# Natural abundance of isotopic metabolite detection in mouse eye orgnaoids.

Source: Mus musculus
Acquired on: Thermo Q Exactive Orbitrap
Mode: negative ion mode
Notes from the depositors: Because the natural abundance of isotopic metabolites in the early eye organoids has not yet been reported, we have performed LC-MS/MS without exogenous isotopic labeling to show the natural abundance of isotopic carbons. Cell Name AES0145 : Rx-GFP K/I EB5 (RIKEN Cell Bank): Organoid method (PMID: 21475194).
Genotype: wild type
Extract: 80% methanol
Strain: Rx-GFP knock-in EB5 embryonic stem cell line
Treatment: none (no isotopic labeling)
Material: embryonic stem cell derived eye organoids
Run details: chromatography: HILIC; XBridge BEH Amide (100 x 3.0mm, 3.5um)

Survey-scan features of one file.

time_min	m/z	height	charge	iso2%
10.39	100.0413	2.0e5	-	-
10.39	353.0372	1.9e5	-	-
10.39	132.8519	1.8e5	-	-
10.39	146.0572	1.3e5	-	-
10.39	353.0252	1.2e5	-	-
10.39	133.0239	1.2e5	-	-
10.39	390.9931	1.1e5	-	-
10.39	315.0686	9.4e4	-	-
10.39	116.0449	6.2e4	-	-
10.39	234.0982	5.9e4	-	-
10.39	123.0564	5.5e4	-	-
10.41	146.0506	6.2e5	-	-
10.41	145.9979	3.8e5	-	-
10.41	130.0922	2.6e5	-	-
10.41	491.0854	2.0e5	-	-
10.41	516.0638	2.0e5	-	-
10.41	315.0809	1.8e5	-	-
10.41	145.8591	1.8e5	-	-
10.41	228.0488	1.7e5	-	-
10.41	259.0336	1.4e5	-	-
10.41	219.9784	9.5e4	-	-
10.41	95.0257	9.3e4	-	-
10.41	229.0826	8.1e4	-	-
10.41	591.9765	7.3e4	-	-
10.41	165.0382	7.0e4	-	-
10.41	119.0251	6.3e4	-	-
10.41	190.9486	5.0e4	-	-
10.41	180.1142	4.8e4	-	-
10.41	277.0436	4.4e4	-	-
10.44	147.0431	4.7e5	-	-
10.44	274.0331	4.3e5	-	-
10.44	168.0279	3.9e5	-	-
10.44	72.9932	3.5e5	-	-
10.44	228.0364	2.5e5	-	-
10.44	554.0216	2.1e5	-	-
10.44	349.0480	2.1e5	-	-
10.44	296.9895	2.0e5	-	-
10.44	318.0233	1.9e5	-	-
10.44	386.0341	1.9e5	-	-
10.44	92.0383	1.7e5	-	-
10.44	346.0295	1.3e5	-	-
10.44	423.9898	1.2e5	-	-
10.44	355.9789	1.2e5	-	-
10.44	387.0039	1.1e5	-	-
10.44	187.0977	7.8e4	-	-
10.44	129.9306	6.3e4	-	-
10.47	406.9670	6.3e5	1	19
10.47	330.0710	6.3e5	1	8
10.47	146.0930	4.5e5	-	-
10.47	266.0046	2.3e5	-	-
10.47	403.1491	2.2e5	-	-
10.47	311.9894	1.7e5	-	-
10.47	146.0342	1.4e5	-	-
10.47	172.0979	1.1e5	-	-
10.47	403.5560	9.7e4	-	-
10.47	566.9986	9.6e4	-	-
10.47	363.9821	9.4e4	-	-
10.47	257.9342	8.2e4	-	-
10.47	326.0138	8.1e4	-	-
10.47	370.0254	6.6e4	-	-
10.47	145.0143	5.6e4	-	-
10.47	142.0874	5.5e4	-	-
10.47	352.0533	5.4e4	-	-
10.49	109.0406	4.2e5	-	-
10.49	130.0833	1.7e5	-	-
10.49	466.0039	1.6e5	-	-
10.49	345.0363	1.5e5	-	-
10.49	441.1051	1.1e5	-	-
10.49	89.0397	9.4e4	-	-
10.49	553.0347	8.3e4	-	-
10.49	145.1086	7.1e4	-	-
10.49	149.0648	6.4e4	-	-
10.52	289.0442	7.3e5	-	-
10.52	281.1077	4.8e5	-	-
10.52	104.0396	2.0e5	-	-
10.52	146.0586	1.8e5	-	-
10.52	504.9432	1.3e5	-	-
10.52	268.9470	9.9e4	-	-
10.52	104.0643	9.6e4	-	-
10.52	348.0640	8.9e4	-	-
10.52	290.1190	7.9e4	-	-
10.52	291.0421	7.3e4	-	-
10.52	116.0456	5.8e4	-	-
10.52	118.0299	5.0e4	-	-
10.55	261.0492	7.5e5	-	-
10.55	131.0462	6.7e5	-	-
10.55	379.9561	6.1e5	-	-
10.55	327.0003	5.3e5	-	-
10.55	368.0271	4.5e5	1	-
10.55	307.0371	3.0e5	-	-
10.55	156.9836	2.4e5	-	-
10.55	302.0760	2.1e5	-	-
10.55	477.9330	2.0e5	-	-
10.55	273.0493	1.9e5	-	-
10.55	90.0475	1.7e5	-	-
10.55	246.0384	1.6e5	-	-
10.55	329.0870	1.5e5	-	-
10.55	145.0681	1.5e5	-	-
10.55	258.0495	1.4e5	-	-
10.55	106.0398	1.3e5	-	-
10.55	231.0383	1.3e5	-	-
10.55	104.0075	1.1e5	-	-
10.55	442.0093	8.5e4	-	-
10.55	292.0258	8.4e4	-	-
10.55	235.0329	8.0e4	-	-
10.55	575.9111	7.9e4	-	-
10.55	300.0044	6.0e4	-	-
10.58	232.0227	5.9e5	-	-
10.58	262.0155	3.6e5	-	-
10.58	217.0229	3.3e5	-	-
10.58	424.9775	2.4e5	-	-
10.58	399.0465	1.9e5	-	-
10.58	248.0369	1.8e5	-	-
10.58	317.1202	1.7e5	1	-
10.58	249.0317	1.7e5	-	-
10.58	381.9539	1.4e5	-	-
10.58	361.1383	1.2e5	-	-
10.58	156.9807	9.3e4	-	-
10.58	166.0508	8.4e4	-	-
10.58	484.0144	8.4e4	-	-
10.58	367.9561	6.9e4	-	-
10.58	104.0308	6.7e4	-	-
10.58	409.9672	6.2e4	-	-
10.58	212.0330	5.3e4	-	-
10.58	88.0185	4.2e4	-	-
10.60	341.0160	3.2e5	-	-
10.60	157.0430	1.5e5	-	-
10.60	536.9695	1.2e5	-	-
10.60	317.0395	1.1e5	-	-
10.60	354.9954	1.1e5	-	-
10.60	522.9538	1.1e5	-	-
10.60	437.0020	1.0e5	-	-
10.60	316.0553	8.3e4	-	-
10.60	440.9908	5.6e4	-	-
10.60	426.9756	5.0e4	-	-
10.60	148.0800	4.8e4	-	-
10.60	126.0666	4.3e4	-	-
10.63	89.0157	2.4e5	-	-
10.63	438.9929	1.9e5	-	-
10.63	396.9798	1.0e5	-	-
10.63	399.9649	9.0e4	-	-
10.63	105.0327	7.4e4	-	-
10.63	177.9680	6.5e4	-	-
10.63	234.0901	5.6e4	-	-
10.63	199.0194	5.3e4	-	-
10.63	162.9571	4.5e4	-	-
10.63	156.9696	4.2e4	-	-
10.66	450.9219	6.7e5	1	23
10.66	414.0940	3.7e5	-	-
10.66	299.9893	3.5e5	-	-
10.66	142.9751	3.2e5	-	-
10.66	190.0114	2.9e5	-	-
10.66	365.9405	2.6e5	-	-
10.66	548.8981	2.4e5	-	-
10.66	495.9431	2.3e5	-	-
10.66	310.9343	2.0e5	-	-
10.66	299.0024	1.9e5	-	-
10.66	312.9844	1.6e5	-	-
10.66	275.0284	1.6e5	-	-
10.66	186.0175	1.5e5	-	-
10.66	230.0070	1.4e5	-	-
10.66	440.1327	1.3e5	-	-
10.66	337.9453	1.3e5	-	-
10.66	593.9211	1.3e5	-	-
10.66	408.9117	1.3e5	-	-
10.66	134.9435	1.0e5	-	-
10.66	463.9174	9.7e4	-	-
10.66	157.1978	9.2e4	-	-
10.66	269.9610	9.1e4	-	-
10.66	143.9705	8.8e4	-	-
10.66	169.9861	8.5e4	-	-
10.66	497.9415	8.4e4	-	-
10.66	540.9662	7.5e4	-	-
10.66	410.9617	7.5e4	-	-
10.66	610.0507	7.2e4	-	-
10.66	156.7826	6.2e4	-	-
10.66	158.9700	5.3e4	-	-
10.66	343.0142	4.4e4	-	-
10.68	397.9667	5.3e5	-	-
10.68	242.0797	3.7e5	-	-
10.68	113.0356	3.4e5	-	-
10.68	228.0640	2.8e5	-	-
10.68	132.9464	2.6e5	-	-
10.68	312.0255	2.3e5	-	-
10.68	229.0231	2.3e5	-	-
10.68	114.0195	1.6e5	-	-
10.68	512.0704	1.5e5	-	-
10.68	157.0451	1.3e5	-	-
10.68	274.0444	1.2e5	-	-
10.68	478.0885	1.0e5	-	-
10.68	410.0032	1.0e5	-	-
10.68	382.9556	8.1e4	-	-
10.68	104.0651	8.1e4	-	-
10.68	143.0543	6.9e4	-	-
10.68	165.0668	6.3e4	-	-
10.68	301.9871	6.2e4	-	-
10.68	102.0201	4.0e4	-	-
10.71	89.0023	7.1e5	-	-
10.71	233.0864	5.1e5	-	-
10.71	92.0333	3.6e5	-	-
